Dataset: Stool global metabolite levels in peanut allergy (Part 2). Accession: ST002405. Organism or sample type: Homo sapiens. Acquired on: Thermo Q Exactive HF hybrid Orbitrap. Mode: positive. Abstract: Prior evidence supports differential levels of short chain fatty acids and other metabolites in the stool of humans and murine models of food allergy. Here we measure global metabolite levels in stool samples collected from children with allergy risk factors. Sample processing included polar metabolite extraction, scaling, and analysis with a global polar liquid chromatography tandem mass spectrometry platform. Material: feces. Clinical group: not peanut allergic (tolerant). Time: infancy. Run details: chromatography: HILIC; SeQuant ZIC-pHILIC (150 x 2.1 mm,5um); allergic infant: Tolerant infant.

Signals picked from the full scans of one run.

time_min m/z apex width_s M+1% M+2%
10.44 132.066 1.3e6 12 - -
10.44 148.061 9.7e5 14 - -
10.49 287.124 2.0e6 14 5 -
10.59 351.159 2.0e6 12 8 3
10.59 346.198 1.8e6 12 9 -
10.59 260.161 1.5e6 13 7 -
10.59 132.102 1.3e6 21 - -
10.59 114.092 9.3e5 104 - -
10.62 104.071 3.4e7 17 3 -
10.62 135.102 1.4e6 75 4 -
10.67 176.092 2.9e7 23 5 -
10.71 240.087 1.1e8 13 12 -
10.71 205.119 2.5e6 14 4 -
10.79 272.124 3.1e6 12 5 -
10.79 235.181 1.3e6 35 11 -
10.81 180.087 1.0e6 15 - -
10.85 286.140 1.0e7 15 4 1
10.90 120.066 2.0e7 13 2 -
10.90 134.082 2.7e6 16 - -
10.90 135.102 1.4e6 63 - -
10.90 102.056 1.3e6 11 - -
10.90 189.124 9.6e5 16 - -
10.94 125.076 9.5e6 13 - -
10.96 358.160 1.2e6 12 14 -
10.98 156.077 2.2e7 17 4 -
10.98 132.066 1.3e7 13 2 -
11.01 165.088 2.0e7 17 - -
11.01 226.071 3.9e6 9 4 -
11.03 146.117 1.7e7 5 4 -
11.03 160.134 1.5e6 5 - -
11.03 276.191 1.1e6 14 10 -
11.05 276.192 1.1e6 12 10 -
11.07 178.071 6.0e6 19 2 -
11.07 220.082 5.0e6 15 3 -
11.09 252.108 3.0e6 29 4 -
11.09 128.071 2.5e6 17 3 -
11.09 132.077 1.6e6 12 - -
11.12 146.081 1.1e8 21 6 -
11.12 164.092 1.5e7 21 - -
11.20 90.056 9.3e7 16 4 -
11.20 94.063 4.9e6 15 - -
11.20 161.093 1.1e6 15 2 -
11.24 129.066 1.8e6 11 - -
11.26 89.108 5.9e6 47 - -
11.28 229.130 1.8e7 16 3 -
11.28 244.202 3.2e6 18 5 -
11.30 217.130 1.1e7 15 3 -
11.30 72.082 3.2e6 45 - -
11.32 146.118 9.5e5 4 - -
11.32 224.056 8.2e5 14 11 -
11.40 190.071 4.6e7 13 6 -
11.40 172.061 1.8e6 11 4 -
11.40 274.140 1.1e6 13 13 -
11.40 212.054 9.7e5 10 - -
11.43 126.022 6.0e7 16 1 3
11.43 143.049 3.9e6 13 - -
11.43 148.004 2.1e6 16 - -
11.43 120.066 1.9e6 13 - -
11.43 167.049 1.2e6 13 - -
11.43 274.139 1.0e6 15 13 -
11.43 251.037 8.9e5 12 3 10
11.45 130.050 1.0e7 17 3 -
11.48 206.103 1.2e6 14 7 -
11.48 235.181 7.8e5 23 - -
11.50 147.077 2.8e7 16 3 -
11.50 226.071 4.2e6 10 4 -
11.50 245.077 1.2e6 16 7 -
11.52 189.124 3.3e7 16 5 -
11.52 146.092 2.3e7 16 2 10
11.52 245.076 1.1e6 13 8 -
11.55 225.184 8.5e5 10 13 -
11.58 225.124 2.0e8 16 12 -
11.58 235.181 1.3e6 13 13 -
11.60 144.102 2.6e7 23 4 -
11.66 190.119 2.2e6 13 5 -
11.69 150.076 8.1e7 13 4 -
11.71 175.108 3.1e7 12 4 -
11.71 84.045 1.6e6 12 - -
11.74 148.061 6.8e7 11 4 -
11.74 154.075 2.8e6 10 - -
11.77 134.082 1.1e6 13 - -
11.83 434.188 4.5e6 23 - -
11.83 87.045 2.6e6 16 - -
11.86 86.061 2.2e6 14 - -
11.86 118.062 1.2e6 6 - -
11.88 104.071 3.2e7 18 2 -
11.93 118.063 5.7e6 10 6 -
11.93 119.084 2.6e6 17 - -
11.93 144.102 8.8e5 10 - -
11.93 83.050 8.4e5 17 - -
11.93 101.042 7.8e5 15 - -
11.96 101.060 1.3e8 18 4 -
11.96 100.076 9.0e7 18 3 -
11.96 212.056 4.7e6 14 6 -
11.96 117.782 9.1e5 7 22 -
11.98 118.087 1.0e9 18 7 -
12.00 118.064 5.2e6 10 4 -
12.00 118.110 3.8e6 18 11 -
12.00 231.189 1.7e6 7 - -
12.05 118.063 4.2e6 10 - -
12.05 134.045 2.2e6 15 - -
12.13 230.186 9.7e7 19 10 -
12.19 106.050 2.1e6 11 - -
12.19 110.058 8.1e5 12 - -
12.19 144.102 8.0e5 16 - -
12.21 118.062 1.4e6 9 - -
12.23 280.139 1.7e6 14 11 -
12.25 134.081 8.2e6 15 2 -
12.32 176.103 8.3e7 16 6 -
12.32 159.077 1.5e7 13 3 -
12.34 198.085 5.0e6 13 2 -
12.37 113.071 8.5e5 11 2 -
12.51 246.156 5.6e6 15 3 -
12.53 168.029 1.8e7 20 5 -
12.55 146.082 9.5e5 78 - -
12.55 244.130 8.8e5 10 6 -
12.58 218.150 2.9e6 12 3 -
12.62 146.118 7.9e5 7 - -
12.64 258.145 5.6e6 13 3 -
12.64 192.087 4.7e6 15 2 -
12.66 134.081 2.5e7 16 4 -
12.66 127.069 5.2e6 15 - -
12.66 116.071 3.5e6 16 2 -
12.66 98.061 1.4e6 13 - -
12.75 286.151 3.9e6 11 3 -
12.77 162.076 1.9e6 27 2 4
12.79 89.108 4.8e6 96 - -
12.83 272.136 1.7e6 12 3 -
12.85 173.165 5.0e6 23 5 -
12.87 180.087 2.4e6 17 2 -
12.96 135.586 1.4e6 41 - -
13.03 262.151 1.6e6 12 3 -
13.11 152.128 2.1e6 133 - -
13.11 81.054 1.3e6 150 - -
13.11 123.041 1.0e6 75 4 -
13.16 218.150 9.1e5 12 3 -
13.24 232.141 4.1e6 15 2 -
13.49 212.095 9.8e6 134 3 1
13.49 219.134 1.9e6 11 4 -
13.52 247.140 1.2e7 14 4 -
13.52 144.102 2.6e6 21 3 2
13.56 139.018 1.1e6 88 - -
13.63 122.097 3.2e6 48 3 -
13.67 105.070 1.1e6 44 7 -
13.72 148.133 9.3e5 20 4 -
13.77 143.583 5.6e6 48 - -
13.77 286.158 1.3e6 35 10 4
13.77 290.170 1.2e6 19 9 -
13.79 319.161 1.7e6 13 8 -
13.79 121.054 1.5e6 43 - -
13.83 246.181 1.2e8 32 12 -
13.83 142.123 1.3e6 24 - -
13.83 290.171 1.2e6 23 9 -
13.83 86.097 1.1e6 27 - -
13.85 159.149 1.1e8 26 9 -
13.97 164.067 1.1e6 105 4 -
14.10 235.181 2.2e6 139 6 -
14.15 337.172 2.2e6 12 5 1
14.21 104.071 5.4e6 26 - -
14.21 136.097 4.7e6 27 3 -
14.30 205.119 8.8e5 16 7 -
14.32 131.118 3.9e6 19 3 -
14.32 114.092 2.4e6 28 2 -
14.37 309.166 8.2e5 15 12 -
14.39 309.164 8.0e5 17 - -
14.44 212.195 1.3e6 8 - -
14.44 212.083 1.2e6 10 11 -
14.48 72.082 1.2e6 5 - -
14.51 234.121 1.8e6 33 - -
14.53 145.102 8.1e5 19 6 -
14.55 212.139 3.5e8 35 11 -
14.55 195.113 2.4e7 34 - -
14.55 128.107 1.0e7 52 - -
14.55 145.165 7.8e5 5 6 -
14.57 213.137 2.0e6 31 - -
14.61 212.195 1.5e6 14 11 -
14.61 196.116 1.3e6 32 3 -
14.61 226.216 1.3e6 14 - -
14.64 209.129 4.5e6 28 8 -
14.66 226.155 3.2e8 31 12 -
14.66 213.138 1.6e6 22 23 -
14.66 72.082 1.1e6 25 - -
14.66 81.053 9.7e5 9 - -
14.68 212.083 1.5e6 11 - -
14.72 227.153 1.6e6 20 - -
14.78 212.196 9.9e5 8 11 -
14.78 212.084 9.5e5 9 - -
14.78 226.218 9.5e5 8 17 -
14.78 226.094 9.4e5 9 - -
14.84 106.087 6.4e6 25 2 -
14.95 159.150 9.8e5 5 - -
14.97 145.166 1.3e6 16 9 -
15.03 145.134 2.6e8 49 9 -
15.03 86.097 3.5e6 24 3 -
15.05 146.131 1.4e6 25 10 -
15.07 145.101 1.1e6 11 - -
15.09 145.102 1.4e6 26 - -
15.18 145.166 1.1e6 5 - -
15.28 76.076 2.3e7 33 3 -
15.53 117.103 1.4e7 23 2 -
15.55 100.076 9.2e6 33 2 -
15.55 92.071 7.8e6 32 - -
15.55 235.180 1.0e6 20 - -
15.62 131.091 1.5e6 5 - -
15.71 104.107 4.3e7 26 3 -
15.73 131.118 3.4e8 27 8 -
15.73 132.115 1.9e6 27 - -
15.76 114.092 4.7e7 27 - -
15.80 131.145 1.7e6 22 8 -
15.82 131.090 9.3e5 10 - -
15.84 72.082 3.2e6 96 3 3
15.84 115.095 2.3e6 26 - -
15.86 74.097 1.2e7 26 4 -
15.88 131.091 1.4e6 12 8 -
15.88 131.146 9.4e5 10 - -
15.94 235.181 1.1e6 20 - -
16.02 136.097 5.8e6 28 3 -
16.02 226.155 1.5e6 45 - -
16.07 90.092 1.5e6 30 - -
16.13 89.108 3.5e6 178 - -
16.15 107.050 2.9e6 36 2 -
16.17 175.144 5.2e6 19 - -
16.19 200.140 2.0e6 21 3 -
16.37 265.112 2.0e6 31 4 1
16.37 144.982 8.3e5 674 - -
16.39 128.954 1.8e6 196 - -
16.45 203.151 1.5e7 23 7 -
16.45 122.082 3.3e6 42 - -
16.87 147.113 1.1e6 21 2 -
17.00 298.188 1.6e6 19 5 -
17.02 138.092 7.9e6 49 6 -
17.02 121.065 7.5e6 49 - -
17.09 164.128 2.5e6 26 3 -
17.09 230.150 9.7e5 17 4 -
17.24 144.618 1.0e6 18 - -
17.28 118.087 1.2e7 33 4 -
17.31 189.160 4.0e6 19 4 -
17.39 186.124 1.0e7 27 5 -
17.41 167.118 5.0e6 28 4 -
17.41 254.161 2.3e6 37 3 -
17.58 133.097 1.6e7 24 4 -
17.58 116.071 5.1e6 27 2 -
17.58 115.087 1.3e6 21 2 -
17.58 185.140 9.2e5 22 3 -
18.04 216.135 7.3e6 26 5 -
18.06 246.181 1.9e7 25 10 -
18.10 243.146 3.9e6 25 4 -
18.12 117.103 1.6e6 24 2 -
18.19 90.092 1.2e6 33 - -
18.25 161.129 2.3e6 25 3 -
18.38 319.161 5.8e6 31 4 -
18.38 144.102 8.5e5 24 - -
18.47 266.161 1.3e7 36 9 -
18.47 133.584 6.4e6 34 0 -
18.57 128.107 1.8e6 35 - -
18.64 178.108 4.7e6 32 - -
18.81 112.087 4.9e6 54 3 -
18.93 72.082 2.9e6 53 4 -
18.96 86.097 2.3e6 44 3 -
19.08 255.098 3.2e6 27 3 -
19.17 228.146 1.7e6 26 4 -
19.30 130.087 6.0e6 23 4 -
19.30 169.095 2.4e6 22 3 -
19.32 147.113 4.4e7 23 6 -
19.34 132.113 4.8e7 27 5 -
19.34 115.087 9.9e6 27 - -
19.34 155.127 2.8e6 19 - -
19.34 98.061 1.4e6 26 - -
19.43 319.161 2.7e6 24 5 1
19.49 84.081 1.7e6 34 - -
19.69 258.156 2.0e6 28 3 -
20.10 137.071 3.8e6 31 3 -
20.31 100.113 5.5e6 60 4 -
20.33 175.119 2.2e7 29 6 -
20.37 185.127 1.5e7 29 - -
20.52 164.067 1.5e6 605 5 -
20.56 214.130 1.0e7 34 5 -
20.78 244.141 6.3e6 33 4 -
20.86 271.151 2.6e6 31 3 -
20.97 189.135 1.0e6 21 2 -
21.57 139.018 2.1e6 703 2 -
21.75 133.117 1.5e6 35 - -
21.83 132.113 2.7e7 39 - -
21.83 123.041 1.8e6 464 5 -
22.41 144.081 9.5e5 110 - -
23.64 130.098 8.9e5 50 - -
23.66 123.041 1.8e6 280 - -
23.83 188.176 4.9e6 354 5 -
24.96 86.097 1.4e6 358 3 -
25.42 103.124 1.8e6 353 - -
26.26 168.946 1.4e6 104 - -
26.28 128.954 6.0e6 104 0 -
26.47 116.082 9.1e5 40 2 -
27.35 144.928 1.2e6 16 - -
27.69 250.051 1.5e6 35 - -
27.73 138.920 1.6e6 23 - -
27.75 94.930 1.8e7 26 - -
27.75 176.875 1.3e7 23 0 21
27.75 160.901 4.6e6 35 - -
27.75 78.956 1.5e6 45 - -
27.77 96.928 2.9e6 24 - -
27.77 79.991 8.4e5 20 2 -
28.28 144.928 1.1e6 23 - -
